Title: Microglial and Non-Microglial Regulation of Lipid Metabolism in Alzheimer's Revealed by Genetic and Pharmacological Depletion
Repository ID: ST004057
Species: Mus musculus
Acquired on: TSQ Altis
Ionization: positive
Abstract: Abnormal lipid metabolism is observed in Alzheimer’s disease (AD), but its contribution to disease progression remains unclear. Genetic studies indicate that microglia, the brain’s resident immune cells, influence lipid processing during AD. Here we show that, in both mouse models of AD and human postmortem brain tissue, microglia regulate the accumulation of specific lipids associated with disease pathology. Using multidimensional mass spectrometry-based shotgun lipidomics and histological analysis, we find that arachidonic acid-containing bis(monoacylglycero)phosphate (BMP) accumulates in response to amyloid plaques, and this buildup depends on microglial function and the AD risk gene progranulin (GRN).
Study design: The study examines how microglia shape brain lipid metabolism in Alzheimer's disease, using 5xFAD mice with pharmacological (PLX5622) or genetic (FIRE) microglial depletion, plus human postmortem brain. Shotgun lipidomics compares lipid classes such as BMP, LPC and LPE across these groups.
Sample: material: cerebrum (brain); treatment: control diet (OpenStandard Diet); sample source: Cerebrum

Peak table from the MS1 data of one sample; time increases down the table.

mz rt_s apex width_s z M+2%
933.2 37 2.7e4 15 - -
860.6 38 2.3e5 5 - -
601.3 38 1.0e5 14 - -
600.1 38 9.9e4 8 - -
916.7 38 9.2e4 7 - -
552.6 38 9.0e4 8 - -
703.6 38 8.9e4 12 - -
638.9 38 8.8e4 8 - -
639.8 38 8.7e4 6 - -
917.4 38 6.8e4 10 1 -
810.0 38 6.1e4 11 - -
969.8 38 5.9e4 14 - -
702.9 38 5.8e4 8 - -
526.8 38 5.7e4 16 - -
908.0 38 4.7e4 8 - -
888.4 38 3.7e4 13 - -
523.5 38 3.7e4 6 - -
909.9 38 3.4e4 23 1 -
579.5 39 1.8e5 5 - -
893.5 39 1.3e5 5 - -
970.5 39 1.1e5 12 - -
581.1 39 1.1e5 4 1 -
537.1 39 9.9e4 5 - -
536.2 39 9.8e4 4 - -
579.0 39 8.2e4 10 - -
573.9 39 7.7e4 7 - -
656.6 39 7.3e4 6 - -
715.5 39 7.1e4 11 - -
578.3 39 6.7e4 9 - -
881.9 39 6.5e4 12 - -
904.9 39 5.3e4 9 1 -
539.4 39 5.0e4 6 - -
520.6 39 4.8e4 7 - -
809.1 39 4.5e4 11 - -
882.5 39 4.5e4 10 - -
608.0 39 4.3e4 10 - -
570.0 39 3.8e4 9 - -
923.2 39 3.6e4 10 - -
988.7 39 3.4e4 12 - -
997.2 39 3.0e4 9 - -
553.7 40 2.5e5 4 1 -
653.3 40 1.8e5 6 - -
654.4 40 1.6e5 5 1 -
980.6 40 1.3e5 6 1 -
698.3 40 9.7e4 8 - -
712.3 40 7.5e4 11 - -
574.4 40 7.5e4 16 - -
534.9 40 7.3e4 20 - -
839.0 40 6.9e4 9 - -
882.9 40 6.8e4 12 1 -
543.3 40 6.6e4 21 - -
919.4 40 6.4e4 6 - -
884.6 40 6.4e4 4 - -
920.9 40 6.3e4 14 - -
831.8 40 6.3e4 7 - -
972.7 40 5.2e4 24 1 -
903.8 40 4.3e4 7 - -
540.4 40 4.2e4 6 - -
536.8 40 4.2e4 10 - -
969.2 40 3.3e4 8 - -
951.3 40 3.0e4 6 - -
977.0 40 2.9e4 9 - -
987.2 40 2.5e4 4 - -
726.6 41 2.2e5 4 1 -
728.6 41 1.1e5 8 - -
984.8 41 7.3e4 5 - -
824.2 41 5.6e4 8 - -
886.9 41 5.4e4 14 - -
640.2 41 5.3e4 13 - -
643.2 41 5.1e4 16 - -
569.1 41 4.7e4 8 - -
936.6 41 3.7e4 13 - -
988.3 41 3.6e4 25 - -
805.6 42 2.4e5 6 - -
710.5 42 2.0e5 8 - -
673.5 42 1.5e5 7 - -
674.1 42 1.4e5 6 - -
897.3 42 1.2e5 4 - -
899.4 42 7.8e4 11 - -
672.8 42 7.8e4 22 - -
897.8 42 7.3e4 8 - -
965.8 42 7.2e4 8 - -
561.5 42 6.9e4 7 - -
899.9 42 6.6e4 17 - -
688.0 42 6.6e4 12 - -
526.0 42 5.9e4 17 - -
581.6 42 5.6e4 11 - -
691.0 42 5.5e4 19 - -
990.8 42 5.2e4 13 - -
530.9 42 4.5e4 18 - -
697.7 42 4.3e4 13 - -
665.8 42 3.8e4 13 - -
504.2 42 3.5e4 6 - -
521.5 42 3.5e4 10 - -
957.3 42 1.6e4 4 - -
743.9 43 2.1e5 3 - -
834.7 43 1.6e5 6 - -
835.7 43 1.6e5 5 1 -
539.1 43 1.3e5 4 - -
927.7 43 9.5e4 6 1 -
977.8 43 8.7e4 4 - -
881.6 43 8.5e4 6 - -
537.5 43 7.7e4 9 - -
539.9 43 7.6e4 3 - -
942.4 43 7.4e4 8 - -
925.5 43 7.1e4 11 1 -
538.3 43 6.7e4 11 - -
580.3 43 6.5e4 12 - -
534.4 43 5.2e4 26 - -
625.8 43 4.7e4 11 - -
822.0 43 4.7e4 11 - -
938.7 43 3.5e4 5 - -
738.5 44 2.3e5 7 - -
737.6 44 2.3e5 6 - -
708.6 44 1.5e5 5 - -
633.4 44 1.4e5 6 - -
583.2 44 1.2e5 11 1 -
851.6 44 1.1e5 10 - -
528.3 44 9.3e4 14 - -
599.2 44 9.1e4 17 - -
900.8 44 8.9e4 10 - -
597.1 44 8.8e4 8 - -
999.3 44 8.2e4 5 - -
853.1 44 7.0e4 3 - -
880.5 44 5.7e4 9 - -
840.0 44 4.8e4 14 - -
984.2 44 4.7e4 16 - -
641.0 44 4.2e4 11 - -
545.3 45 1.8e5 9 - -
690.6 45 1.5e5 7 - -
691.5 45 1.4e5 4 - -
736.3 45 1.2e5 25 - -
803.3 45 1.1e5 7 - -
890.4 45 1.1e5 4 - -
620.3 45 9.4e4 6 - -
622.2 45 8.8e4 8 - -
956.9 45 8.4e4 3 - -
858.5 45 5.7e4 8 1 -
935.3 45 4.4e4 12 - -
678.0 45 4.3e4 9 - -
933.9 45 3.9e4 18 - -
989.3 45 3.6e4 5 1 -
986.5 45 3.2e4 25 - -
893.9 46 1.1e5 6 - -
811.4 46 1.1e5 6 - -
598.5 46 7.6e4 7 - -
786.1 46 7.6e4 11 - -
823.0 46 6.2e4 15 - -
567.6 46 6.1e4 4 - -
549.9 46 5.2e4 34 - -
575.9 46 4.9e4 23 - -
720.8 46 4.7e4 12 - -
582.5 46 4.4e4 7 - -
652.0 46 4.4e4 12 - -
758.7 47 2.2e5 8 - -
855.6 47 2.1e5 4 1 -
854.6 47 2.0e5 4 - -
853.7 47 1.7e5 5 - -
704.9 47 9.9e4 7 - -
775.8 47 6.9e4 6 - -
533.3 47 6.2e4 21 - -
594.9 47 5.5e4 20 - -
510.8 47 4.6e4 5 - -
956.2 47 4.5e4 22 - -
940.5 47 4.3e4 15 - -
557.0 47 4.2e4 12 - -
542.9 47 3.6e4 12 - -
645.5 48 1.6e5 5 - -
646.5 48 1.6e5 8 - -
571.5 48 1.4e5 5 - -
718.9 48 1.2e5 4 - -
570.8 48 1.1e5 5 - -
572.4 48 8.5e4 4 - -
971.5 48 8.1e4 9 - -
848.9 48 8.0e4 12 - -
532.2 48 7.7e4 15 - -
644.7 48 7.4e4 9 - -
606.3 48 6.6e4 19 - -
630.0 48 6.4e4 18 - -
847.1 48 5.7e4 11 - -
597.6 48 5.6e4 13 - -
721.6 48 5.6e4 9 - -
618.1 48 5.4e4 6 - -
728.4 48 4.9e4 9 - -
876.3 48 4.8e4 10 - -
590.7 48 4.4e4 16 - -
639.3 48 4.1e4 5 - -
702.0 48 3.4e4 7 - -
943.3 48 2.8e4 7 - -
661.5 49 2.0e5 6 - -
529.4 49 1.9e5 9 - -
609.6 49 1.4e5 6 - -
535.3 49 1.2e5 4 - -
607.5 49 9.9e4 10 - -
755.1 49 8.4e4 8 - -
903.6 49 7.7e4 9 - -
826.2 49 6.6e4 7 - -
926.2 49 6.3e4 11 - -
862.5 49 5.9e4 11 - -
901.3 49 5.5e4 5 1 -
626.0 49 5.2e4 10 - -
951.6 49 4.9e4 9 - -
511.2 49 4.5e4 6 - -
584.3 49 4.5e4 13 - -
986.8 49 4.0e4 7 - -
592.1 49 3.9e4 8 - -
780.8 50 2.3e5 8 - -
777.0 50 2.1e5 10 - -
502.1 50 1.7e5 4 - -
501.3 50 1.6e5 5 - -
850.6 50 1.4e5 4 - -
647.0 50 1.1e5 6 - -
546.0 50 7.6e4 6 - -
598.2 50 4.3e4 12 - -
569.9 50 4.2e4 7 - -
556.0 50 4.0e4 9 - -
875.1 50 3.7e4 11 - -
563.9 50 2.7e4 5 - -
549.4 51 1.3e5 8 - -
652.5 51 9.6e4 7 - -
544.2 51 7.2e4 24 - -
619.8 51 5.5e4 8 - -
655.7 51 5.0e4 4 - -
542.3 51 4.8e4 17 - -
520.7 51 4.7e4 10 - -
995.5 51 4.5e4 21 - -
627.1 51 3.4e4 6 - -
562.3 52 1.3e5 4 1 -
515.2 52 1.0e5 7 - -
561.4 52 1.0e5 5 - -
894.5 52 8.1e4 6 - -
979.9 52 7.0e4 8 1 -
920.6 52 6.3e4 10 - -
830.3 52 5.9e4 7 - -
919.0 52 3.1e4 19 - -
615.5 53 2.1e5 8 - -
838.4 53 2.1e5 4 - -
771.5 53 1.9e5 4 - -
751.6 53 1.3e5 25 - -
569.1 53 7.4e4 5 - -
587.8 53 4.6e4 9 - -
514.1 53 4.2e4 9 - -
948.2 53 3.5e4 13 - -
658.0 53 3.4e4 5 - -
577.8 53 3.4e4 7 - -
572.7 53 3.3e4 10 - -
567.4 54 9.5e4 5 - -
564.5 54 9.5e4 7 1 -
805.1 54 8.8e4 11 - -
568.2 54 8.6e4 5 - -
677.0 54 8.3e4 6 - -
958.9 54 6.1e4 4 1 -
944.7 54 5.7e4 6 - -
961.7 54 4.4e4 10 - -
521.5 54 4.1e4 8 - -
590.3 54 3.5e4 18 - -
523.5 54 2.5e4 7 - -
687.7 55 1.7e5 5 - -
686.2 55 1.7e5 7 - -
998.8 55 7.7e4 6 - -
942.9 55 7.3e4 4 - -
556.6 55 5.2e4 5 - -
596.2 55 5.0e4 8 - -
667.4 55 4.9e4 22 - -
513.0 55 4.0e4 19 - -
596.8 55 3.5e4 8 - -
908.7 55 2.5e4 5 - -
617.2 56 1.3e5 3 - -
517.4 56 1.3e5 20 - -
914.3 56 8.0e4 9 - -
912.6 56 7.0e4 8 - -
730.2 56 4.6e4 8 - -
851.1 56 3.8e4 7 - -
580.5 56 3.7e4 10 - -
526.3 56 3.2e4 5 - -
702.2 57 1.4e5 4 - -
531.5 57 5.6e4 5 - -
530.5 57 4.7e4 7 - -
867.3 57 3.8e4 7 - -
968.3 58 4.9e4 6 - -
574.2 58 4.3e4 9 - -
507.9 58 4.1e4 6 - -
932.3 58 3.6e4 9 - -
565.0 58 2.6e4 7 - -
551.5 59 8.9e4 3 - -
588.3 59 8.4e4 3 - -
554.3 59 7.4e4 5 - -
548.8 59 6.6e4 10 - -
579.2 59 4.3e4 4 - -
578.3 59 4.2e4 4 - -
941.6 302 2.6e5 248 - -
934.5 302 2.6e5 245 - -
848.0 302 2.4e5 245 - -
946.5 302 2.3e5 245 - -
996.6 302 2.1e5 248 - -
939.0 302 2.1e5 248 - -
976.2 302 2.1e5 246 - -
894.3 302 1.2e5 243 - -
966.2 303 2.6e5 249 - -
985.4 303 2.6e5 266 - -
888.1 303 2.5e5 248 - -
928.7 303 2.5e5 257 - -
861.6 303 2.4e5 246 - -
960.7 303 2.4e5 244 - -
921.5 303 2.4e5 250 - -
852.4 303 2.4e5 244 - -
906.8 303 2.3e5 247 - -
987.1 303 2.2e5 252 - -
879.7 304 2.6e5 244 - -
883.0 304 2.6e5 256 - -
900.4 304 2.4e5 247 - -
920.3 304 2.4e5 250 - -
868.3 304 2.3e5 248 - -
951.0 304 2.3e5 248 - -
881.2 304 2.2e5 248 - -
917.6 305 2.5e5 246 - -
944.3 305 2.2e5 256 - -
945.5 305 2.2e5 245 - -
923.0 305 2.1e5 10 - -
879.5 305 2.7e5 249 - -
968.0 305 2.5e5 6 - -
974.5 305 2.4e5 8 - -
824.2 305 2.3e5 6 - -
927.7 305 2.1e5 248 - -
924.6 306 2.5e5 250 - -
882.1 306 2.5e5 250 - -
968.8 306 2.5e5 253 - -
978.9 306 2.4e5 256 - -
661.9 306 2.3e5 248 - -
994.9 306 2.2e5 6 - -
962.5 306 2.1e5 251 - -
863.0 306 2.1e5 248 - -
931.5 307 2.5e5 251 - -
959.7 307 2.4e5 12 - -
964.7 307 2.2e5 7 - -
909.4 308 2.5e5 6 - -
905.4 308 2.4e5 249 - -
973.9 308 2.4e5 259 - -
920.8 308 2.3e5 254 - -
982.7 309 2.5e5 49 - -
907.7 309 2.5e5 250 - -
930.3 309 2.5e5 27 - -
964.3 309 2.4e5 42 - -
950.7 309 2.4e5 250 - -
937.1 309 2.3e5 10 - -
940.4 309 2.2e5 254 - -
989.3 309 2.1e5 11 - -
894.9 309 2.6e5 253 - -
991.2 310 2.6e5 12 - -
977.0 310 2.6e5 7 - -
993.2 311 2.6e5 14 - -
972.0 311 2.5e5 6 - -
931.0 313 2.5e5 22 - -
910.9 313 2.3e5 257 - -
983.9 313 2.7e5 10 - -
908.6 313 2.6e5 56 - -
936.4 313 2.5e5 261 - -
949.6 314 2.6e5 270 - -
894.1 314 2.6e5 9 - -
923.3 314 2.4e5 9 - -
909.8 315 2.7e5 262 - -
955.0 315 2.7e5 18 - -
958.3 315 2.5e5 257 - -
951.1 315 2.5e5 6 - -
903.2 316 2.5e5 6 - -
983.5 316 2.5e5 258 - -
975.1 317 2.7e5 22 - -
995.5 317 2.5e5 6 - -
664.2 317 2.4e5 11 - -
984.8 317 2.5e5 275 - -
979.5 317 2.5e5 27 - -
923.7 317 2.0e5 4 - -
963.0 318 2.6e5 12 - -
930.0 318 2.5e5 19 - -
996.3 319 2.4e5 23 - -
605.8 321 2.6e5 10 - -
863.9 321 2.5e5 19 - -
997.3 321 2.4e5 10 - -
921.5 322 2.6e5 6 - -
905.1 323 2.5e5 13 - -
986.5 324 2.6e5 28 - -
988.1 325 2.6e5 30 - -
907.4 325 2.7e5 52 - -
952.8 325 2.6e5 33 - -
980.5 325 2.5e5 26 - -
950.2 325 2.4e5 290 - -
973.4 326 2.6e5 14 - -
942.2 326 2.3e5 4 - -
975.5 327 2.3e5 5 - -
948.4 328 2.6e5 7 - -
980.8 328 2.5e5 50 - -
952.0 328 1.7e5 6 - -
990.2 329 2.3e5 4 - -
966.2 329 2.4e5 14 1 -
938.0 330 2.6e5 26 - -
978.2 330 2.5e5 11 - -
972.4 332 2.6e5 32 - -
955.0 332 2.4e5 26 - -
959.5 333 2.6e5 33 - -
986.3 333 2.4e5 17 - -
